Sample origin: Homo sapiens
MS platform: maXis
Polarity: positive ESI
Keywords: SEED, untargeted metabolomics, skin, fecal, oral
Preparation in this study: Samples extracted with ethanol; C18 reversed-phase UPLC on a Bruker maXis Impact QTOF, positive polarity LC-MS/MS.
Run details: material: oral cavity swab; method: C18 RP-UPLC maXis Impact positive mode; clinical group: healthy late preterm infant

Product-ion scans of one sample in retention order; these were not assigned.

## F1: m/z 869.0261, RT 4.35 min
#MZ, Rel. Int.
227.183, 100
205.126, 85
199.187, 73
280.174, 60
86.100, 53
136.080, 48
169.138, 48
448.247, 48
183.156, 45
572.353, 45
197.137, 39
862.515, 35
110.075, 34
282.191, 33
101.074, 32
298.185, 31
211.152, 31
711.429, 29
365.220, 29
572.854, 28
426.249, 27
230.121, 27
729.434, 26
252.118, 25
70.069, 22
863.517, 20
519.287, 20
456.292, 20
408.238, 20
454.319, 19
598.339, 19
464.243, 19
712.428, 18
485.249, 18
814.999, 18
340.270, 18

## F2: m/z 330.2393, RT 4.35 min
#MZ, Rel. Int.
149.065, 100
105.038, 26
209.125, 25
125.064, 12
150.069, 7
191.114, 6
163.117, 5
127.117, 5
181.127, 4

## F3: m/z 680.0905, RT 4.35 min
#MZ, Rel. Int.
365.149, 100
337.115, 49
366.151, 24
335.195, 19
338.120, 16
357.262, 11
129.107, 11
351.225, 8
169.138, 8
197.135, 7
245.137, 7
363.192, 7
336.197, 6
367.219, 6
365.208, 5
226.163, 5
507.240, 5
438.319, 5
601.360, 4

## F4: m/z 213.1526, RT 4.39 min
#MZ, Rel. Int.
105.037, 100
149.064, 47
106.041, 11
95.052, 10
77.042, 8
135.122, 8
150.068, 5
167.998, 5
107.089, 5

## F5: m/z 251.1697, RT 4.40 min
#MZ, Rel. Int.
94.068, 100
207.156, 18
224.150, 7
251.172, 7
105.037, 6
249.154, 6
121.108, 5
119.087, 4
97.068, 4

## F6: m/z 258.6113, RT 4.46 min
#MZ, Rel. Int.
105.037, 100
215.029, 49
163.080, 41
197.018, 33
179.007, 14
106.041, 10
160.996, 8
164.084, 6
95.053, 5
216.031, 4
198.021, 4

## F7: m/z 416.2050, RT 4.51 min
#MZ, Rel. Int.
149.064, 100
105.036, 25
296.108, 16
150.069, 8
99.046, 5
215.030, 5
233.107, 4

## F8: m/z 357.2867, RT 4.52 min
#MZ, Rel. Int.
198.191, 100
105.037, 40
163.081, 29
258.110, 21
199.194, 9
215.031, 8
197.020, 6
313.104, 6
295.095, 5
156.147, 4
179.005, 4
95.090, 4

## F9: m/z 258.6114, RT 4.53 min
#MZ, Rel. Int.
105.037, 100
215.029, 58
197.018, 38
163.080, 36
179.007, 23
160.996, 10
106.040, 9
216.033, 6
95.052, 6
164.084, 5
211.035, 5

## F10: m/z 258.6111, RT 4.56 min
#MZ, Rel. Int.
105.037, 100
215.029, 55
197.018, 37
163.081, 34
179.007, 21
160.996, 10
106.040, 9
216.033, 5
211.034, 5
77.042, 4

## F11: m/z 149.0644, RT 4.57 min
#MZ, Rel. Int.
105.038, 100
95.052, 32
149.064, 20
77.043, 19
106.042, 7

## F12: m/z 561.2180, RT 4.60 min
#MZ, Rel. Int.
323.090, 100
341.101, 74
313.105, 48
215.029, 37
295.093, 35
197.018, 22
324.094, 16
342.105, 12
261.118, 11
179.006, 8
314.108, 8
255.060, 7
277.084, 6
296.099, 5
160.996, 4

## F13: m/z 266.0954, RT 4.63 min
#MZ, Rel. Int.
150.988, 100
105.037, 49
169.000, 48
253.024, 44
212.989, 37
209.031, 37
137.004, 17
148.993, 16
194.979, 12
207.038, 12
191.022, 11
167.005, 10
163.082, 10
130.982, 10
215.030, 10
205.025, 10
254.027, 9
231.003, 8
146.978, 8
136.973, 8
182.978, 7
95.053, 7
81.036, 7
237.106, 7
235.011, 7
187.007, 7
109.008, 6
191.065, 6
251.031, 6
164.992, 5
126.989, 5
179.008, 5
134.992, 5
209.127, 5
211.992, 5
81.073, 5

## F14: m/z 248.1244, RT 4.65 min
#MZ, Rel. Int.
215.029, 100
105.037, 52
197.017, 51
237.108, 47
179.006, 39
131.005, 33
149.017, 33
112.994, 19
189.049, 18
219.096, 16
167.027, 16
209.075, 14
191.065, 14
160.995, 13
207.060, 12
133.021, 8
151.033, 7
238.114, 7
115.010, 6
198.024, 6
199.052, 5
201.084, 5
216.031, 5
95.052, 4
106.041, 4
233.040, 4

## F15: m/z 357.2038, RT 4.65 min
#MZ, Rel. Int.
185.070, 100
248.125, 83
105.037, 71
313.105, 59
215.029, 58
133.056, 49
295.094, 44
237.108, 41
197.018, 38
209.076, 37
271.056, 34
191.064, 31
149.017, 25
131.005, 21
207.060, 21
179.007, 19
265.102, 15
253.045, 14
167.027, 13
189.048, 12
163.081, 12
219.098, 11
194.076, 11
247.092, 10
124.051, 9
314.107, 9
160.996, 9
173.054, 8
335.186, 8
112.995, 7
201.154, 7
220.110, 7
201.086, 7
127.116, 7
296.098, 7
113.040, 6

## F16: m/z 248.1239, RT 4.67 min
#MZ, Rel. Int.
215.028, 100
197.018, 75
105.037, 55
237.106, 50
149.017, 44
179.006, 40
131.005, 37
167.026, 22
112.995, 21
191.063, 20
160.994, 19
189.049, 17
207.060, 17
209.074, 15
201.086, 12
219.097, 10
115.010, 10
151.030, 10
216.032, 9
164.988, 9
233.038, 8
133.020, 7
95.051, 7
238.110, 6
147.036, 6
165.049, 6
208.065, 5
106.041, 5
173.053, 4
198.020, 4
211.037, 4

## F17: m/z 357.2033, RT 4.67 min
#MZ, Rel. Int.
105.037, 100
185.070, 92
215.027, 64
248.124, 62
313.105, 57
295.095, 43
133.055, 38
237.108, 36
197.018, 36
209.075, 35
191.064, 33
271.057, 30
163.080, 28
131.005, 27
149.017, 26
179.006, 20
265.104, 19
207.060, 18
198.190, 17
194.076, 16
189.048, 15
253.045, 14
219.096, 14
127.115, 12
167.027, 12
173.052, 10
335.183, 10
201.154, 10
247.092, 9
124.050, 9
133.020, 9
106.039, 8
314.105, 8
201.081, 7
109.106, 7
157.055, 7

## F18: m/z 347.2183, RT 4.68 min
#MZ, Rel. Int.
112.031, 100
155.111, 85
109.105, 71
173.123, 69
223.054, 67
149.016, 50
237.107, 43
175.085, 43
293.137, 41
149.136, 36
233.085, 34
277.223, 34
167.028, 33
131.005, 32
125.100, 27
107.089, 25
121.037, 25
159.122, 25
151.115, 19
105.037, 19
238.138, 19
119.089, 18
137.100, 18
135.121, 16
81.073, 15
133.103, 15
275.121, 15
234.156, 15
195.145, 14
67.058, 14
111.083, 13
188.148, 13
93.074, 13
127.116, 13
189.116, 13
131.089, 12

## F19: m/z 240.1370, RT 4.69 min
#MZ, Rel. Int.
105.037, 100
163.080, 19
106.040, 10
95.052, 7
77.041, 4

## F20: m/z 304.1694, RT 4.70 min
#MZ, Rel. Int.
215.028, 100
197.017, 55
247.091, 44
287.123, 37
269.111, 34
105.037, 34
179.006, 27
229.082, 23
237.105, 20
271.127, 19
231.098, 16
209.076, 14
160.994, 13
173.050, 12
191.062, 11
295.092, 10
248.097, 9
233.037, 9
288.128, 8
219.097, 8
107.091, 8
157.055, 7
253.111, 7
95.088, 6
149.014, 6
198.018, 6
217.083, 6
251.098, 6
211.068, 6
149.062, 6
133.020, 6
137.063, 6
163.078, 6
213.081, 6
121.104, 6
189.046, 6

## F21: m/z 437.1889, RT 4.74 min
#MZ, Rel. Int.
435.282, 100
437.187, 31
377.168, 28
435.172, 10
317.143, 10
417.268, 7
175.116, 6
378.171, 6
133.104, 5
291.200, 5
377.239, 5
434.264, 5
215.029, 5
157.104, 5
149.063, 4

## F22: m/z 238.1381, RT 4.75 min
#MZ, Rel. Int.
105.036, 100
163.079, 24
131.004, 11
149.016, 10
106.039, 9
95.051, 6
167.027, 5
219.096, 4

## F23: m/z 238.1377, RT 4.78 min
#MZ, Rel. Int.
105.036, 100
163.079, 19
149.015, 8
106.040, 7
131.005, 6
95.051, 5

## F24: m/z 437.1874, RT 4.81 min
#MZ, Rel. Int.
435.172, 100
235.138, 11
175.116, 10
377.166, 10
435.245, 9
437.184, 7
435.282, 7
317.143, 5
245.143, 5
246.145, 4
125.099, 4

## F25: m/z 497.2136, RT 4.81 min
#MZ, Rel. Int.
261.115, 100
259.100, 90
260.103, 11
262.119, 10
437.188, 9
497.211, 9
377.164, 6
175.114, 4

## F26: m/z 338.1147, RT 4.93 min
#MZ, Rel. Int.
215.026, 100
338.115, 99
105.036, 63
153.094, 45
197.015, 41
149.061, 37
245.073, 29
133.066, 27
119.090, 26
177.092, 25
201.051, 24
129.072, 23
135.080, 23
179.010, 23
111.084, 23
93.071, 22
160.994, 22
101.061, 22
150.988, 21
247.090, 20
163.078, 20
137.100, 20

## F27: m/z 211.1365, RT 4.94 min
#MZ, Rel. Int.
105.036, 100
149.062, 52
95.051, 13
106.039, 7
77.041, 7
105.074, 4

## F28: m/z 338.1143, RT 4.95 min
#MZ, Rel. Int.
197.014, 100
338.115, 90
215.024, 71
105.036, 70
336.192, 46
247.091, 38
267.055, 37
179.006, 35
149.098, 33
137.098, 32
149.061, 32
216.033, 31
97.066, 31
95.088, 30
178.124, 28
105.071, 28
119.087, 28
163.080, 27
257.064, 27
160.993, 26
336.225, 26
307.099, 25
285.077, 24
145.103, 23
163.031, 23

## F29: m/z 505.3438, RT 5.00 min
#MZ, Rel. Int.
505.343, 100
233.082, 11
503.308, 8
267.160, 5
227.130, 4
285.068, 4
215.025, 4
261.113, 4
197.013, 4
503.235, 3
245.144, 3
125.098, 3
265.143, 3
262.118, 2
295.054, 2
285.105, 2
149.064, 2
163.077, 2
125.063, 2
109.103, 2
105.037, 2
123.083, 2
131.086, 2
118.074, 2
189.117, 2
251.176, 2
127.114, 2
139.075, 2
233.049, 1
135.083, 1
267.056, 1
249.153, 1
268.167, 1
201.132, 1
293.179, 1
163.115, 1

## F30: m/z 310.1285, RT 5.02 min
#MZ, Rel. Int.
166.959, 100
116.018, 32
118.034, 21
100.024, 12
71.015, 12
184.969, 10
